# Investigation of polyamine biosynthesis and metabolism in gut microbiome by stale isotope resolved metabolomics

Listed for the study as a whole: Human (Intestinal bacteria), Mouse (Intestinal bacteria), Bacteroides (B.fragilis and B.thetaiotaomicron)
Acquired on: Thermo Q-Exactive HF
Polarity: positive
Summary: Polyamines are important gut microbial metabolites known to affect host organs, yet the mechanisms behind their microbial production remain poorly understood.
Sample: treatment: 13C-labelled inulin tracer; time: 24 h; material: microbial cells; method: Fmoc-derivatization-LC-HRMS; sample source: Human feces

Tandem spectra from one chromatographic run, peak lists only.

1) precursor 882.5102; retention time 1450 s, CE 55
746.8690:100 546.7131:93 196.9481:82 527.8992:80 202.9266:77 254.7493:76 293.8530:71

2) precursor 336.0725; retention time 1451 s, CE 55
122.6680:100 126.7179:99 56.3649:89 70.9640:85 186.1784:85 75.2812:83 173.6208:82 52.7793:76 61.8042:73

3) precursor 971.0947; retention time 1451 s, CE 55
821.7614:100 699.2278:97 959.2440:95 464.4978:93 97.8738:86 216.2749:85 122.0081:85 73.0803:79

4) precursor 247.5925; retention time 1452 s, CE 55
91.3746:100 93.3938:77 62.4691:77 80.2892:72 94.9347:68 53.2601:60

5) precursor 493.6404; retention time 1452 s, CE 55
479.1582:100 399.7274:86 231.3500:83 171.4373:82 93.4107:81 93.8784:78 54.1550:71 54.1854:70 57.4912:67 51.6439:64

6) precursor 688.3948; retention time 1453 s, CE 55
145.0170:100 452.4444:99 581.0261:96 121.8568:88 191.8092:83

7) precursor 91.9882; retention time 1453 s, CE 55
73.6508:100 50.6751:97 68.5215:97 55.2852:97 64.0411:91

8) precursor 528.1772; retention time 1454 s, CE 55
61.0931:100 378.4667:100 202.1172:100 226.1883:98 76.0972:89

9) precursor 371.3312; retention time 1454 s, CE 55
173.9865:100 357.6876:97 102.1760:93 157.6800:87 65.3761:85 60.0463:82 119.1943:77 72.4370:76 58.2193:75 66.7391:75 51.0888:62

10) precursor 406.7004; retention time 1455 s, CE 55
374.6919:100 67.6360:91 382.7227:88 137.1246:84 105.2241:81 59.1020:77 85.6373:73 66.5431:70

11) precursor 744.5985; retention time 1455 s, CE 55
90.7385:100 302.5050:92 355.9106:85 389.7914:84 92.6177:78 345.2220:76 79.1926:75

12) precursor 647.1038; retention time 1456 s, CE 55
73.5762:100 95.4163:92 112.1310:83 97.3231:81 68.6860:81 61.6298:79 61.5107:78

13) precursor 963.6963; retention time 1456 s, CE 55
668.1387:100 710.4243:92 208.1497:89 525.4352:82 213.0055:82 278.1441:81

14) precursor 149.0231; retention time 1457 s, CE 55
113.0763:100 91.0627:87 53.0774:86 53.9193:73

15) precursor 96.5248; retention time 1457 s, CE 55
70.6854:100 81.6432:92

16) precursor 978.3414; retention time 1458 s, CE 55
817.4832:100 234.9719:98 337.0128:94 409.4250:86

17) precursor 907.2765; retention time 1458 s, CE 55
456.9138:100 436.0536:97 190.0627:96 501.9998:95

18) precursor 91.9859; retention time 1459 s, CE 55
85.9845:100 78.9566:82 76.5953:81

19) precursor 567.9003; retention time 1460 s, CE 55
192.8182:100 194.6448:90 157.7259:89 223.1915:84 67.3611:84 207.1191:83 156.3573:77 70.5130:76 54.2091:75 65.7396:74

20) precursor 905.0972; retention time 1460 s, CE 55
200.0408:100 512.5177:95 376.0133:89 366.1045:88

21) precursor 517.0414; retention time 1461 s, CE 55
113.5221:100 114.5280:96 441.1140:94 126.1945:92 57.2952:86 81.4670:81 57.1452:78 59.5405:78 54.5987:72 68.9817:72 54.4521:69

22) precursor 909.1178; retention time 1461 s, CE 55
793.4287:100 251.1994:96 624.9164:95 445.9432:95 473.5254:89 195.8942:83 83.9618:80

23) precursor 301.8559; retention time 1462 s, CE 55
196.6162:100 91.4468:98 112.4469:89 63.4438:74 71.9256:71 153.1472:69 92.4067:69 93.0828:69 64.5794:63

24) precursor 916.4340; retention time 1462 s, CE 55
161.1447:100 476.9747:90 246.6512:86 144.3504:81 78.1906:73 204.7944:71

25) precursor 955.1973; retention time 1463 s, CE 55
567.6295:100 284.3412:94 151.0837:85 79.1110:81

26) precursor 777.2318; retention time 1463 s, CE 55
753.7171:100 709.1889:88 519.9194:79 557.5306:74

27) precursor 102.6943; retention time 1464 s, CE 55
91.9825:100 60.4450:87 66.9747:80

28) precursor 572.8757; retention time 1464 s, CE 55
570.9099:100 327.7735:99 198.2225:88 369.9623:87 102.1350:85 77.0047:83 138.0121:74 61.9446:74 123.9955:74 58.9098:73 59.0502:68

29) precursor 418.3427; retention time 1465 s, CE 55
207.1783:100 389.7614:90 80.9671:88 76.0401:86 62.9731:83

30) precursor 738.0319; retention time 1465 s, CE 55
111.8448:100 112.1829:100 144.5760:99 269.8464:95 221.2839:94 84.8013:91 69.0483:86 71.5389:86 66.7563:84 57.5018:78

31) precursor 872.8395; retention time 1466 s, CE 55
732.6101:100 127.7285:93 184.9332:88 479.6327:83 231.3537:79 166.4939:76 116.2402:75

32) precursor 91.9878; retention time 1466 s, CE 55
56.7496:100 59.2302:91 71.4262:90

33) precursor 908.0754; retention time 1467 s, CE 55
613.0134:100 396.9610:97 133.9981:97 283.8951:90 177.1750:84

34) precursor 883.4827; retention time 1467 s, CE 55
644.0891:100 665.5646:100 266.8243:97 397.9873:96 440.2900:87

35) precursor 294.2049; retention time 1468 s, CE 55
139.6333:100 257.8986:94 152.3543:85 74.2994:83 65.5814:83 176.1145:83 51.2776:82 63.0474:80 94.4183:76 59.3913:66

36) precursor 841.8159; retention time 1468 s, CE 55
765.7193:100 327.7869:94 517.0616:93 85.0172:92 237.2652:82

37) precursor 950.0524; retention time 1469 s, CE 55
889.9049:100 494.3336:98 499.0858:94 367.8035:89 81.0351:83

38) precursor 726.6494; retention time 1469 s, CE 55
531.2783:100 145.0506:98 155.8256:93 112.9270:83

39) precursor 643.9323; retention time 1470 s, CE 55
413.4233:100 211.2666:99 242.7801:92 95.9296:83 117.0370:78

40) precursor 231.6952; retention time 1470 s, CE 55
99.2891:100 67.5234:89 68.7432:85 160.7346:84 178.8941:83 159.7265:83 66.1509:73 68.0468:72 57.1160:67

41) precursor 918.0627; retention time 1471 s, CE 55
599.0540:100 576.8289:98 765.8596:94 356.8478:81 66.9436:77 158.1640:74 274.2261:72 130.8437:69

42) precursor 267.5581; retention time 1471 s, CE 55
113.6764:100 103.2060:94 95.8873:93 201.7970:93 100.0511:89

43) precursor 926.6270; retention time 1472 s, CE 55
884.8000:100 212.1878:95 186.8884:90 138.1684:89 726.4786:88 161.0986:73

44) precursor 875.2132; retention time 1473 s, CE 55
347.9293:100 405.1727:84 128.9795:80 314.0866:78 256.1198:77 82.9817:75

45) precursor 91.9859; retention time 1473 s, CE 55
79.8874:100 69.8590:92 58.1843:91 66.5194:82 54.3596:77

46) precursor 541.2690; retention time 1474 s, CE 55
95.8838:100 300.8659:98 453.5500:96 126.1596:94 299.1310:92

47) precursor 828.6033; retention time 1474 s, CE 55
326.0861:100 417.6161:91 273.6155:87 113.7654:79 93.4691:76 321.3437:73

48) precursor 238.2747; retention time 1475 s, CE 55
161.9047:100 71.4439:93 63.6704:86 74.0081:86 51.8799:78

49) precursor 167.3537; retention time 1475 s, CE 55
91.9868:100 76.9822:86 72.9318:79 63.0214:78 63.0603:74

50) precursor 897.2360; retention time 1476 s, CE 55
538.0411:100 282.0583:96 687.4711:96 763.6382:89 144.9618:86 83.9147:76 118.0851:74

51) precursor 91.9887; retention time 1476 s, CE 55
69.2333:100 71.2088:92 54.2892:85 88.6402:83 74.3322:82 81.2582:80 50.8560:72

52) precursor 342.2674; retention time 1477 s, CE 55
84.5549:100 96.7246:100 74.3881:100 124.8202:97 137.9627:88 105.6293:85 54.4259:84 125.6329:79 72.3054:79

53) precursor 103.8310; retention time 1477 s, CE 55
100.9210:100 99.0676:97 59.0063:95 82.0228:91

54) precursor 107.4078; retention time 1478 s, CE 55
105.1831:100 90.8913:98 73.4646:86 67.4954:81 57.8454:73

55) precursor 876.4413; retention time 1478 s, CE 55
325.6606:100 111.8771:95 298.8911:93 111.9512:83 86.9284:82 128.9075:81

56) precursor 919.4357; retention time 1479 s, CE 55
547.5897:100 606.9266:100 330.0571:97 106.0031:95 76.8971:89

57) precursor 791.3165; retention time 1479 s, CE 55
207.9886:100 524.0367:100 456.1804:97 116.9113:96 325.2453:93 58.0195:91 318.7963:82

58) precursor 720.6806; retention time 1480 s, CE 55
96.5406:100 127.8397:93 90.4957:93 216.3448:92 241.8115:92 75.2625:90 78.4941:80 57.0006:78

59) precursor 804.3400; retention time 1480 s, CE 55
559.8707:100 646.5682:92 703.6505:91 85.8379:89 308.5140:87 59.2178:81 67.4000:79 65.8138:76

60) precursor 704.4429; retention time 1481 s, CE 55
85.3907:100 183.8282:97 82.1676:90 67.1092:89 253.0845:87
